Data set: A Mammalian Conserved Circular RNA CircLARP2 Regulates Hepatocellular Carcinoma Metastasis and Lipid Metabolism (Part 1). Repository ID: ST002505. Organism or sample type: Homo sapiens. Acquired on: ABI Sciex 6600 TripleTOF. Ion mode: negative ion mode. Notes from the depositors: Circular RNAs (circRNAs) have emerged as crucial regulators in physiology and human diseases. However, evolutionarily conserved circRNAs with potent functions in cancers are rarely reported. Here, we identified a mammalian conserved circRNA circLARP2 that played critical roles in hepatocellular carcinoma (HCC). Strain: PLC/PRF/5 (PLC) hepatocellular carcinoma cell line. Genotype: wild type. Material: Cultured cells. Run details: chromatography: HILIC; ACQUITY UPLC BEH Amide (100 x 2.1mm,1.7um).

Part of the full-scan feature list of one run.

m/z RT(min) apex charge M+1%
241.218 11.01 1.2e3 - -
89.024 11.02 1.7e3 - -
213.187 11.02 1.5e3 - -
183.139 11.02 2.4e3 1 18
227.204 11.02 1.1e3 - -
158.128 11.02 1.9e3 - -
154.947 11.03 3.0e3 - -
220.146 11.03 1.8e3 - -
248.972 11.04 3.1e3 - -
138.020 11.04 2.9e3 - -
236.096 11.04 8.8e2 - -
172.956 11.04 1.6e3 - -
213.188 11.04 9.6e2 - -
196.009 11.04 1.3e3 - -
220.149 11.05 1.7e3 - -
114.934 11.05 1.6e3 - -
223.027 11.05 1.1e3 - -
134.894 11.06 1.1e3 - -
219.177 11.06 1.5e3 - -
141.018 11.06 1.3e3 - -
172.960 11.07 1.8e3 - -
135.045 11.07 1.1e3 - -
283.263 11.08 3.2e3 - -
250.142 11.08 1.9e3 - -
227.199 11.08 1.1e3 - -
185.155 11.08 3.3e3 - -
255.234 11.09 3.7e3 - -
239.062 11.09 8.8e2 1 21
172.145 11.10 9.2e2 - -
223.032 11.10 1.2e3 - -
220.148 11.10 1.5e3 - -
154.949 11.11 2.3e3 - -
152.035 11.11 1.8e3 - -
122.032 11.11 9.6e2 - -
232.924 11.12 1.1e3 - -
154.946 11.12 2.3e3 - -
119.017 11.12 1.6e3 - -
136.937 11.12 1.3e3 - -
233.154 11.12 3.4e3 - -
256.235 11.12 1.1e3 - -
196.009 11.13 1.4e3 - -
149.023 11.13 1.0e3 - -
87.010 11.13 1.1e3 - -
213.184 11.13 1.0e3 - -
135.944 11.13 8.8e2 - -
166.016 11.13 8.6e2 - -
141.016 11.14 1.5e3 - -
141.923 11.14 1.4e3 - -
166.052 11.14 1.0e3 1 10
183.139 11.15 2.7e3 1 19
172.142 11.15 1.3e3 - -
255.231 11.16 4.1e3 - -
231.941 11.16 1.3e3 - -
223.030 11.16 1.3e3 - -
143.108 11.16 5.2e3 1 15
196.012 11.16 1.4e3 - -
166.048 11.16 8.7e2 - -
227.203 11.18 1.4e3 - -
172.958 11.19 1.8e3 - -
241.217 11.19 1.1e3 - -
219.175 11.19 1.8e3 - -
231.943 11.19 1.3e3 - -
180.033 11.19 5.3e3 - -
129.093 11.19 2.2e3 - -
80.917 11.19 8.4e2 - -
265.147 11.20 2.3e3 - -
154.949 11.20 2.7e3 - -
220.145 11.21 1.9e3 - -
141.924 11.21 1.5e3 - -
138.018 11.22 2.8e3 - -
78.968 11.22 9.1e2 - -
256.235 11.22 8.8e2 - -
250.144 11.23 1.7e3 - -
248.975 11.24 2.8e3 - -
119.017 11.24 1.2e3 - -
115.077 11.25 1.0e3 - -
89.023 11.25 1.4e3 - -
227.204 11.25 1.4e3 - -
265.151 11.26 2.0e3 - -
87.009 11.26 1.0e3 - -
666.059 11.26 9.1e2 - -
152.036 11.26 1.7e3 1 18
231.945 11.26 1.4e3 - -
196.011 11.26 1.7e3 - -
172.143 11.26 1.3e3 - -
248.970 11.27 2.8e3 - -
154.946 11.27 2.7e3 - -
185.152 11.27 2.7e3 - -
114.937 11.27 1.4e3 - -
136.935 11.27 1.3e3 - -
232.924 11.27 1.2e3 - -
166.013 11.27 8.7e2 - -
89.025 11.27 1.8e3 - -
166.016 11.27 1.0e3 - -
129.091 11.28 1.6e3 - -
136.938 11.28 1.2e3 - -
236.098 11.29 1.1e3 - -
135.946 11.29 1.0e3 - -
281.248 11.29 8.6e2 - -
227.201 11.29 1.2e3 - -
134.896 11.29 9.7e2 - -
256.238 11.30 9.2e2 - -
114.934 11.30 2.5e3 - -
213.183 11.30 1.3e3 - -
79.957 11.30 1.4e3 - -
141.923 11.31 1.7e3 - -
220.149 11.31 1.7e3 - -
199.169 11.31 2.7e3 - -
231.942 11.31 1.5e3 - -
146.026 11.31 9.0e2 - -
248.972 11.32 3.2e3 - -
183.005 11.32 1.5e3 - -
183.142 11.33 2.3e3 - -
250.144 11.33 2.0e3 - -
119.946 11.34 1.1e3 - -
117.928 11.34 2.1e3 - -
171.100 11.35 8.5e2 - -
135.045 11.35 1.1e3 - -
265.149 11.36 2.3e3 - -
283.265 11.36 3.2e3 1 26
219.179 11.36 1.2e3 - -
213.188 11.37 9.9e2 - -
149.026 11.37 9.0e2 - -
122.032 11.37 8.5e2 - -
250.149 11.37 1.8e3 - -
172.143 11.38 1.1e3 - -
180.032 11.40 4.6e3 - -
158.127 11.40 2.0e3 - -
135.971 11.41 3.8e3 - -
283.262 11.41 2.7e3 - -
236.099 11.41 1.0e3 - -
231.943 11.41 1.5e3 - -
166.050 11.42 1.7e3 - -
115.077 11.42 9.4e2 - -
132.050 11.42 8.6e2 - -
78.967 11.42 8.5e2 - -
136.938 11.42 1.3e3 - -
241.218 11.44 8.9e2 1 16
219.179 11.44 1.4e3 - -
79.957 11.44 1.3e3 - -
223.029 11.45 8.5e2 - -
231.945 11.46 1.3e3 - -
236.098 11.46 1.0e3 - -
219.174 11.46 1.8e3 - -
134.895 11.46 1.1e3 - -
141.923 11.47 2.0e3 - -
129.092 11.47 1.6e3 - -
234.157 11.47 8.5e2 - -
183.139 11.47 2.6e3 - -
166.014 11.47 9.6e2 - -
96.960 11.48 3.1e3 - -
241.218 11.48 9.4e2 - -
293.180 11.48 9.0e2 - -
100.925 11.48 8.6e2 - -
256.236 11.49 9.5e2 - -
231.944 11.49 1.4e3 - -
283.264 11.49 2.8e3 - -
152.034 11.49 1.8e3 - -
149.024 11.49 1.2e3 - -
172.142 11.49 1.1e3 - -
213.188 11.49 8.8e2 - -
172.956 11.50 1.9e3 - -
223.027 11.50 1.1e3 - -
250.146 11.51 2.1e3 - -
227.201 11.51 1.6e3 1 13
138.020 11.51 2.8e3 1 10
196.010 11.52 1.5e3 - -
239.065 11.52 1.3e3 - -
233.154 11.52 3.1e3 - -
223.032 11.52 1.2e3 - -
248.972 11.53 3.0e3 - -
134.894 11.53 1.2e3 - -
166.013 11.53 8.9e2 - -
213.184 11.53 8.6e2 - -
143.107 11.54 5.1e3 - -
220.148 11.54 1.9e3 - -
135.045 11.54 1.1e3 - -
232.926 11.54 1.1e3 - -
219.175 11.55 1.6e3 - -
199.171 11.55 2.8e3 - -
114.935 11.55 2.0e3 - -
666.059 11.55 8.7e2 1 58
136.936 11.56 1.9e3 - -
220.151 11.56 1.5e3 - -
160.935 11.56 1.0e3 - -
172.145 11.57 1.3e3 - -
256.241 11.57 9.2e2 - -
143.110 11.58 4.3e3 - -
265.147 11.58 3.0e3 - -
172.958 11.58 2.3e3 - -
223.032 11.58 1.0e3 - -
236.099 11.58 8.9e2 - -
152.039 11.58 1.4e3 - -
166.016 11.58 9.2e2 - -
154.951 11.59 2.5e3 - -
227.203 11.59 1.2e3 - -
172.142 11.59 1.0e3 - -
135.972 11.59 3.2e3 - -
250.143 11.59 1.7e3 - -
154.947 11.60 3.6e3 1 10
